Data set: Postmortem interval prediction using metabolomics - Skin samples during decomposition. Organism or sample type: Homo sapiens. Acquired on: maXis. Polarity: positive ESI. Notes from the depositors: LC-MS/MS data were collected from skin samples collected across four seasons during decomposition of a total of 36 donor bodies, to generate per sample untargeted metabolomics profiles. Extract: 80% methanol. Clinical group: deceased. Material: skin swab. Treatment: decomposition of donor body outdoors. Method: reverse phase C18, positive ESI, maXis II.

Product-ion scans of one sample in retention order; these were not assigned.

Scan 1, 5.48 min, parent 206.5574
mz,intensity
105.0346,100
113.8548,11
137.1186,11
149.1257,12
161.9924,9
179.0003,10
180.0134,10
195.0374,14
196.9995,6
197.0191,15
200.9835,8

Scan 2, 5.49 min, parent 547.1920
mz,intensity
233.0797,13
337.0071,5
337.1028,100
338.1097,18
545.3529,6

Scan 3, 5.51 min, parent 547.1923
mz,intensity
233.0792,15
337.1040,100
338.1082,12

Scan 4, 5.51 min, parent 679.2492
mz,intensity
337.1002,66
338.1063,11
365.1346,100
366.1391,28
367.2162,5

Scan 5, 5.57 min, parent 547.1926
mz,intensity
233.0793,26
337.1025,100
337.1937,6
338.0334,4
338.1069,28
338.2424,6
339.2557,4
545.3366,11

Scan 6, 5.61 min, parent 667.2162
mz,intensity
233.0427,6
233.0899,6
303.1708,7
337.0467,13
337.1040,100
337.2041,5
338.0519,5
338.0980,33
351.1200,9
355.2183,6
356.2949,6
357.1454,6
371.2037,6
665.4197,9

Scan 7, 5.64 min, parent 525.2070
mz,intensity
157.1223,5
189.0190,4
191.0719,5
235.1001,6
261.1080,25
267.1585,5
293.2076,4
305.0927,11
323.1742,5
403.1722,4
409.1375,4
522.3086,4
523.3393,5
525.2092,100

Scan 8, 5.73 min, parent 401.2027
mz,intensity
143.0674,69
145.0916,62
149.0593,53
187.1402,71
207.1222,68
219.1025,71
221.0781,45
225.0473,53
245.1403,48
261.2087,63
345.1448,61
363.2741,85
399.0724,49
399.3017,100

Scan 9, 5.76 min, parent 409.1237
mz,intensity
83.0787,5
93.0751,4
103.0334,4
109.0998,8
147.1181,5
183.1030,6
185.1348,4
197.0474,5
229.1531,4
257.1976,4
277.2176,5
407.0733,4
407.1788,4
409.1262,100

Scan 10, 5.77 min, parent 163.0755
mz,intensity
105.0101,16
105.0352,29
122.0710,13
163.0728,100

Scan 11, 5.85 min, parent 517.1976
mz,intensity
113.0606,30
149.0562,88
150.0646,49
193.0865,37
227.1666,25
233.0355,25
233.0766,100
261.1023,25
307.1241,25
307.1607,26
307.2185,27
377.1419,30
416.3027,23
515.3595,33

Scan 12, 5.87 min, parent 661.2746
mz,intensity
235.0326,6
291.0984,16
292.0997,5
337.1062,36
338.1117,4
345.1780,6
347.1584,100
347.2269,5
348.1591,18
349.1775,4
351.1094,6
365.1356,5

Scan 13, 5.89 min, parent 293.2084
mz,intensity
117.0680,63
121.0938,45
159.1037,48
169.1017,46
180.1030,46
182.0462,57
193.1666,54
235.1538,49
247.2076,79
249.2258,100
259.2088,46
275.2022,46
277.2222,47
285.0611,46

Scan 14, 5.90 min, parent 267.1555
mz,intensity
91.0528,40
126.0573,43
129.0916,51
190.1680,52
205.0856,66
211.1718,100
221.1579,54
225.1723,53
249.1403,48
249.2106,54
249.2288,37
251.1469,53
251.1704,59
265.1111,52

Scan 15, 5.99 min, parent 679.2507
mz,intensity
337.1023,100
338.1085,17
365.1345,72
366.1402,18
379.1193,4

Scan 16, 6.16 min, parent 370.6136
mz,intensity
105.0324,49
163.0744,100
164.0825,6
165.0749,4
175.1527,4
195.1360,6
253.0220,4
311.0563,4
368.1368,9

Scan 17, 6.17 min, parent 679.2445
mz,intensity
337.1025,25
338.1040,5
365.1353,100
366.1369,21
367.1415,4

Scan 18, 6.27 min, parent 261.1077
mz,intensity
109.0864,3
138.0662,6
166.1541,5
167.0041,5
200.9905,4
204.0278,6
217.0199,4
220.2724,5
245.1098,8
245.2230,10
257.0682,4
258.0712,4
259.0641,4
261.1073,100

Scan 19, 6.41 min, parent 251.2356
mz,intensity
95.0897,10
97.0982,12
126.1392,12
135.0718,8
153.1185,16
153.1381,9
169.1552,12
183.1548,8
193.1972,11
202.0915,11
225.2020,10
225.2250,20
233.2145,19
251.2331,100

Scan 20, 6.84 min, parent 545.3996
mz,intensity
177.1135,2
191.0906,2
199.0928,2
233.0793,4
330.1471,2
337.1062,17
338.0856,2
338.1124,2
375.1682,3
431.2293,2
460.2748,2
527.3278,2
543.3760,3
545.4014,100

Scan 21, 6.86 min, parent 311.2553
mz,intensity
95.0474,7
117.0606,5
135.1121,5
154.0523,5
183.0619,4
191.1429,5
203.1395,5
205.1625,4
255.1692,5
257.2240,4
269.2241,3
291.2258,4
293.2094,6
311.2537,100

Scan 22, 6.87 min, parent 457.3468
mz,intensity
159.1064,2
165.1248,2
175.1432,2
189.1660,2
207.1775,4
247.1510,2
271.0786,4
295.2730,2
327.1439,2
437.3427,2
438.3719,2
439.3048,2
455.3542,14
457.3481,100

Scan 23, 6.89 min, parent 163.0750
mz,intensity
105.0357,41
163.0758,100

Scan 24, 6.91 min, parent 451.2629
mz,intensity
97.0678,6
125.0623,16
131.0337,9
187.1017,5
219.1315,5
273.2568,6
313.2042,6
415.3142,6
433.3341,7
434.3383,6
435.3414,8
435.3690,9
449.2630,6
451.2633,100

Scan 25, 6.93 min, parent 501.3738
mz,intensity
103.0341,2
151.0385,2
170.1207,3
212.1234,2
226.2172,2
257.2189,2
311.2546,2
314.0490,2
450.3573,2
498.2418,2
498.2787,11
499.2920,7
499.3544,6
501.3703,100

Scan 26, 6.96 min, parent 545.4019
mz,intensity
165.0281,1
183.1005,1
199.1553,2
221.8567,2
227.1365,2
267.0803,1
337.1059,14
338.1191,2
441.2746,1
483.3817,2
525.3358,2
543.3359,3
543.3770,3
545.3997,100

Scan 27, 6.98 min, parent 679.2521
mz,intensity
337.1046,51
338.1056,12
365.1356,98
366.1358,27
677.3303,5
677.4791,100

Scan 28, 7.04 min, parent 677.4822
mz,intensity
337.1017,47
338.1086,11
365.1342,100
366.1372,16
677.4752,64

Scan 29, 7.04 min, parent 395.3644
mz,intensity
90.0510,35
98.9655,45
105.0572,52
107.0762,39
109.0975,39
125.1373,46
157.1079,37
159.1123,48
169.1007,48
223.0130,38
227.1124,39
241.1859,46
377.3062,41
393.2885,100

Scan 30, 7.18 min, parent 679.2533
mz,intensity
337.0636,6
337.1012,40
338.1060,7
365.1347,100
366.1395,29
677.2354,6
677.4180,8
677.4797,23

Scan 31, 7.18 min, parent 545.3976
mz,intensity
117.0904,3
144.0662,2
157.1054,3
165.0974,3
175.1341,3
223.0869,3
233.0741,6
331.1438,3
337.1017,33
338.1105,5
351.1777,2
525.4037,2
543.3626,6
545.4004,100

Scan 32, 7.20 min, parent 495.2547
mz,intensity
114.1360,3
135.0768,3
159.1105,3
258.1573,3
268.1732,3
277.2205,3
327.0650,5
383.1224,5
385.1617,3
439.1983,16
440.1958,5
493.2645,4
493.3217,12
495.2555,100

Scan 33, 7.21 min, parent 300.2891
mz,intensity
115.9996,6
119.0872,6
139.0971,9
147.1169,10
159.0666,10
165.1576,6
205.0305,6
209.0073,5
247.2502,6
265.1532,6
265.2492,7
272.2863,6
282.2779,14
300.2849,100

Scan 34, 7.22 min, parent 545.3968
mz,intensity
89.0617,16
95.0464,18
149.1329,17
165.0891,31
233.0652,39
251.1345,17
329.2530,18
337.0945,100
338.0970,18
497.3605,21
512.6214,22
527.3820,20
543.3135,20
545.4013,80

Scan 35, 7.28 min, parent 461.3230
mz,intensity
191.1425,7
223.1750,6
233.1159,6
294.1300,5
319.2557,7
362.1978,5
422.3513,12
423.2760,5
425.3217,5
441.3604,6
443.3496,7
458.3600,18
459.3586,13
461.3232,100

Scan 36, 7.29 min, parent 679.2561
mz,intensity
163.0777,4
337.1043,44
338.1119,14
365.1341,100
366.1415,19
514.4090,6
677.2343,5
677.4783,7

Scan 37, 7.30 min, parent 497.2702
mz,intensity
133.0902,4
261.1185,6
283.1908,4
329.0820,4
365.1266,3
365.1826,7
385.1479,9
441.1526,3
441.2106,20
479.3955,18
480.3957,5
481.3899,5
495.2746,13
497.2702,100

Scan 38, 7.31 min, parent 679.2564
mz,intensity
337.1039,45
338.1070,7
365.1358,100
366.1390,24
367.1450,4
677.2422,8
677.4678,6

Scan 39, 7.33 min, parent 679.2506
mz,intensity
337.1055,80
338.1071,6
365.1341,100
366.1400,25
677.2139,11
677.3919,4

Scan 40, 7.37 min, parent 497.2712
mz,intensity
97.0669,3
121.0998,4
227.1296,5
247.1784,5
261.1138,10
277.2159,13
295.2266,9
296.2303,6
385.1450,6
441.2076,25
442.2133,4
495.2441,5
495.3252,4
497.2721,100

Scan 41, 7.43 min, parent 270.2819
mz,intensity
81.0741,19
97.0690,17
97.1044,13
109.1072,14
113.1365,17
123.1253,14
125.1346,15
139.1158,13
149.0494,14
153.1225,12
157.1257,13
171.1454,16
233.2203,15
270.2783,100

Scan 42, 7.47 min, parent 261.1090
mz,intensity
147.0689,3
205.1870,2
243.1980,2
259.2592,3
261.1092,100

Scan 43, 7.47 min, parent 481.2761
mz,intensity
209.1346,8
235.1720,5
243.1135,5
275.1045,6
293.1563,6
327.2090,5
353.2822,6
421.2922,6
423.2003,21
425.1751,5
451.2671,5
479.1763,11
479.2625,100
481.2690,73

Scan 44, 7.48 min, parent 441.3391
mz,intensity
109.1009,56
111.0297,46
147.1046,46
167.0479,48
173.1140,42
201.1251,41
205.1555,41
233.0864,50
423.2871,75
423.3350,65
424.3368,53
425.3343,100
439.3047,59
439.3324,53

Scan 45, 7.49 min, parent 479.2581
mz,intensity
125.0916,3
125.1256,3
149.0635,3
177.1114,7
177.1324,5
191.1798,3
367.1333,5
423.1355,3
423.2007,7
424.1804,4
425.1988,3
462.3614,6
477.3381,14
479.2637,100

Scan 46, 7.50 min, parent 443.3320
mz,intensity
95.0860,13
159.1195,16
173.1363,11
177.1640,23
179.1711,15
213.1618,11
313.2715,16
399.3816,18
423.3271,21
423.3645,20
424.3267,14
441.2729,16
441.3218,27
443.3288,100

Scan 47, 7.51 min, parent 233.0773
mz,intensity
233.0375,11
233.0773,100
233.2078,1
233.2625,1

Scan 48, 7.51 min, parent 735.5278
mz,intensity
133.0884,3
143.0795,3
239.1184,6
261.1083,5
337.0984,7
365.1317,16
395.2199,5
425.2424,6
466.4117,3
561.3730,3
732.4814,4
733.4681,5
733.5171,4
735.5250,100

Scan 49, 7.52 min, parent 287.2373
mz,intensity
119.0760,77
162.0988,87
177.1279,100
178.1645,63
183.1337,73
191.1490,46
217.1573,68
219.1654,68
244.1683,62
260.2342,67
269.2337,38

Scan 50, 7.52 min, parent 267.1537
mz,intensity
161.0925,17
245.0703,11
267.1554,100

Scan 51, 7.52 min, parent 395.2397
mz,intensity
95.0918,51
129.0674,54
146.1050,51
169.0337,62
173.1317,54
175.1428,100
181.0031,60
202.0477,49
213.1664,57
218.1939,53
255.1906,55
290.2841,50
327.2898,79
379.3138,56

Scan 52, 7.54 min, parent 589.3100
mz,intensity
101.0842,7
117.0934,29
175.1299,22
233.1740,13
291.2177,7
309.2333,9
323.1580,8
379.2153,22
397.2206,18
398.2185,11
411.3584,13
533.2599,13
587.4180,27
589.3103,100

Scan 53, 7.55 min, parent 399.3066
mz,intensity
97.0933,16
115.0789,37
163.0790,24
215.1400,33
226.2181,17
228.1403,18
258.2341,21
309.2498,27
313.2209,20
328.3228,18
381.2782,33
397.2687,17
397.2974,100
397.3465,21

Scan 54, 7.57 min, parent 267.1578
mz,intensity
109.1028,11
113.0979,15
139.1149,10
175.0178,11
189.1300,7
205.1438,13
209.1136,10
267.1550,100

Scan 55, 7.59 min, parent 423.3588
mz,intensity
95.0906,25
149.1371,25
173.1296,18
180.9881,59
185.1368,24
189.1580,28
199.0003,28
203.1042,20
237.0568,23
283.2329,20
293.1096,24
405.3172,25
405.3615,30
423.3633,100

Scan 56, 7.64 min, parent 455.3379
mz,intensity
121.1002,12
137.0754,12
175.1528,13
203.0701,13
207.1814,11
243.1909,11
251.2028,11
309.2484,14
325.1292,14
395.3123,15
437.3445,34
453.2914,15
453.3263,19
455.3353,100

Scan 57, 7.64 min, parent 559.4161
mz,intensity
139.1485,17
164.0847,14
213.1657,12
215.1432,13
299.2677,13
309.1732,12
313.2694,19
313.3142,18
314.2685,14
352.2424,12
556.3942,13
557.3617,18
557.4330,16
559.4176,100

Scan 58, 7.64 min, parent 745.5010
mz,intensity
89.0606,19
222.1457,25
233.0802,26
244.1734,24
331.1620,20
394.3130,21
527.2889,25
597.3701,20
647.4688,23
742.4396,29
742.5309,21
743.4501,28
743.5626,26
745.5079,100

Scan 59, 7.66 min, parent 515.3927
mz,intensity
92.9383,4
152.1769,4
207.1305,4
213.1199,4
228.2103,4
245.1469,5
254.1462,4
413.2451,4
464.3736,5
476.3198,5
477.3367,6
507.3568,5
513.3077,6
515.3940,100

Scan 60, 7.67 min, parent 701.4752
mz,intensity
229.0557,19
233.0735,16
241.1441,16
261.1040,19
339.0835,19
383.0984,17
395.2162,19
467.2172,21
491.3032,18
583.1792,20
699.4354,25
699.4639,30
699.5533,24
701.4761,100

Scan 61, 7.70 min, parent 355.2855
mz,intensity
133.1032,34
135.0817,39
145.0877,25
183.1143,32
254.2148,27
277.1708,41
281.2537,31
331.3053,100
332.2997,51
337.3157,25
338.2109,30
338.3134,33
349.2482,26
353.2651,37

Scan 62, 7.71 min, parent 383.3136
mz,intensity
95.0876,10
107.0916,5
109.0820,5
135.1143,5
161.1046,6
163.1439,6
210.1246,6
281.2298,7
338.3119,7
338.3359,9
341.1808,7
366.3599,6
366.3969,7
383.3098,100

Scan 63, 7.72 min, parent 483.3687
mz,intensity
97.1043,7
159.1123,7
165.1591,5
169.0815,5
189.0996,7
215.1241,5
227.1236,6
322.2390,5
367.2728,6
441.3221,6
463.3697,6
481.2794,13
481.3467,100
483.3639,43

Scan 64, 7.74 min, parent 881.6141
mz,intensity
140.0716,3
171.0954,3
192.1492,3
194.1561,3
245.1889,3
255.1617,3
351.2542,3
357.2351,5
365.0545,3
437.3229,3
485.3607,3
491.3126,4
589.3495,3
881.6151,100

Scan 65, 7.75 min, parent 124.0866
mz,intensity
123.0937,13
123.1088,26
124.0822,100

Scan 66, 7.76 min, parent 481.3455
mz,intensity
95.0835,14
97.1031,12
109.1005,13
123.1245,17
125.0862,11
133.0908,12
185.1550,15
190.9940,17
195.0976,13
227.1266,20
305.2825,12
479.3084,35
479.3760,15
481.3484,100

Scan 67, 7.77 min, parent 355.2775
mz,intensity
111.0484,15
117.0730,12
129.0905,10
161.1226,14
171.0552,12
203.1804,14
284.1990,11
309.3105,14
313.2924,17
319.3058,17
320.2925,14
327.2750,16
331.2916,15
355.2789,100

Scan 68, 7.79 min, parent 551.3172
mz,intensity
121.1014,2
141.0910,3
184.0657,3
211.0907,4
251.1322,2
267.1192,3
293.2203,3
369.2751,2
449.2500,4
477.2606,4
495.2653,6
549.3115,2
549.3781,10
551.3160,100

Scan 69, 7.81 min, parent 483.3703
mz,intensity
123.0783,24
125.0993,24
163.0770,18
165.1290,20
171.0965,19
191.1888,24
225.1161,20
280.1714,19
283.1607,26
309.1642,20
315.2684,25
344.2998,23
481.3447,100
483.3650,84

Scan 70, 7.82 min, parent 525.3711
mz,intensity
139.0378,29
183.2106,32
211.0885,28
227.1261,100
245.1158,35
245.1391,67
251.0439,48
269.0681,27
277.2151,28
309.2813,33
325.1259,35
339.2882,43
509.3833,56
523.3691,61

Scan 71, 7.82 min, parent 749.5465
mz,intensity
95.0813,4
118.1021,4
159.9962,4
161.1385,3
173.0570,3
221.1146,4
266.1307,4
337.1067,8
338.0746,4
353.2068,5
435.2351,5
640.4510,3
745.5189,4
749.5371,100

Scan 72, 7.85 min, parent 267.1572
mz,intensity
223.7435,100

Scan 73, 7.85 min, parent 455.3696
mz,intensity
119.0835,61
171.0415,54
171.1248,50
181.1183,66
189.1212,65
191.1783,51
203.1805,65
255.2115,53
307.1939,51
437.3235,100
437.4095,52
438.3589,66
453.2674,62
453.3336,99

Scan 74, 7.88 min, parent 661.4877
mz,intensity
117.0912,40
175.1337,14
193.1179,10
233.1748,29
234.1761,11
253.1854,8
255.1534,11
291.1569,8
337.1090,8
371.2325,9
389.2518,18
537.9941,9
659.4818,13
661.4785,100

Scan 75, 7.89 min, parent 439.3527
mz,intensity
95.0857,45
107.0852,36
121.0808,36
165.1534,33
175.1299,33
180.1650,32
191.1810,47
205.1576,32
257.2263,34
311.2314,41
421.3369,42
422.3523,32
437.3676,34
439.3470,100

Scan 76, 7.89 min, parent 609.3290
mz,intensity
170.1303,18
172.1235,17
179.1349,19
233.2393,19
269.1422,31
278.1618,18
279.2326,29
321.1449,17
333.1811,19
367.2552,17
403.3257,20
555.4379,26
595.3825,17
609.3279,100

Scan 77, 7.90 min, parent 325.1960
mz,intensity
81.0711,6
97.1012,6
153.1279,5
165.0605,6
184.1047,6
186.2125,5
198.1892,5
229.1560,8
259.1696,4
265.2329,3
291.2026,5
295.1946,4
325.1976,100

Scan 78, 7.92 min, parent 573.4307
mz,intensity
107.0494,7
115.0744,7
255.0173,6
261.1050,6
327.2763,5
335.1346,5
337.0973,15
365.1463,6
413.3495,5
433.3186,5
455.3499,10
528.4290,5
571.8905,7
573.4337,100

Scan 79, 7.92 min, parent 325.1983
mz,intensity
166.1260,10
173.0977,8
177.1706,9
191.1480,7
225.1876,6
238.1908,6
266.1738,10
269.1180,7
270.1126,9
275.2780,7
325.1950,100

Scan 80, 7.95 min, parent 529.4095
mz,intensity
138.9923,4
151.1101,3
154.1700,4
172.0516,4
195.0656,4
251.0594,6
272.1469,3
325.1173,4
350.2603,4
467.2036,3
468.3456,4
527.3508,5
527.3999,4
529.4041,100

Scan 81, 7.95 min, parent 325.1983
mz,intensity
173.1356,4
192.1862,2
243.1848,5
247.2350,6
249.2400,5
265.2408,15
281.2674,6
283.2677,11
323.1569,6
323.2810,7
325.1985,100

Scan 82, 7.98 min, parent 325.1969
mz,intensity
156.9824,16
165.0999,14
165.8682,9
221.1940,6
242.2458,10
281.1814,11
309.1703,13
323.1039,9
323.3198,7
325.2005,100

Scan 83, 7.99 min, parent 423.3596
mz,intensity
159.1065,13
167.1580,11
175.1392,9
180.9930,23
213.1541,14
215.1771,15
229.1747,9
229.2005,9
243.2130,10
245.2290,12
269.2276,32
405.3441,13
415.2206,10
423.3585,100

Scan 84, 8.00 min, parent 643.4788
mz,intensity
215.1337,13
233.1789,14
283.2667,10
305.1653,12
311.0278,10
325.1880,11
337.0520,10
391.3483,11
451.2582,10
471.3460,10
525.4196,12
641.4321,38
641.4597,43
643.4772,100

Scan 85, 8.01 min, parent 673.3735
mz,intensity
115.0832,18
117.0900,19
143.1146,10
175.1280,29
233.1727,22
407.1518,15
407.1882,26
407.2131,32
408.2138,18
415.2324,13
599.4434,12
670.4655,23
671.4820,10
673.3701,100

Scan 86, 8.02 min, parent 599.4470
mz,intensity
158.1059,10
165.0879,12
167.0993,10
169.1368,10
240.1557,9
259.0817,10
276.1035,10
295.0829,8
318.1315,9
327.2657,9
407.2121,9
597.3553,13
597.4002,37
599.4464,100

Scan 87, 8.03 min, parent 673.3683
mz,intensity
117.0921,30
166.1273,20
175.1370,25
233.1786,32
257.1532,16
277.0644,24
309.1432,17
407.1392,17
407.2004,22
447.3210,20
481.3563,15
670.4391,32
671.4763,27
673.3636,100

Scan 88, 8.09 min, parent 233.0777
mz,intensity
199.8288,11
233.0790,100

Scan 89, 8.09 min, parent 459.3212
mz,intensity
133.0908,6
143.1068,6
159.1222,5
173.1311,6
241.2012,6
243.2142,5
245.2239,5
272.1648,5
401.3458,8
411.3564,16
439.3556,22
441.3455,16
457.3719,37
459.3173,100

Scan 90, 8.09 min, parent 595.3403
mz,intensity
105.0314,6
209.1234,6
224.2174,7
265.2748,6
280.2499,6
383.3019,8
407.3127,6
422.3859,7
424.3250,7
439.3608,7
440.3441,6
537.2725,6
592.4458,10
595.3430,100

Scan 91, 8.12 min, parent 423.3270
mz,intensity
95.0508,8
163.1459,8
166.0340,8
167.1824,9
177.1632,8
180.9774,20
183.1156,8
191.1604,8
224.1534,8
293.1116,9
311.1098,9
349.1770,21
367.1844,8
423.3290,100
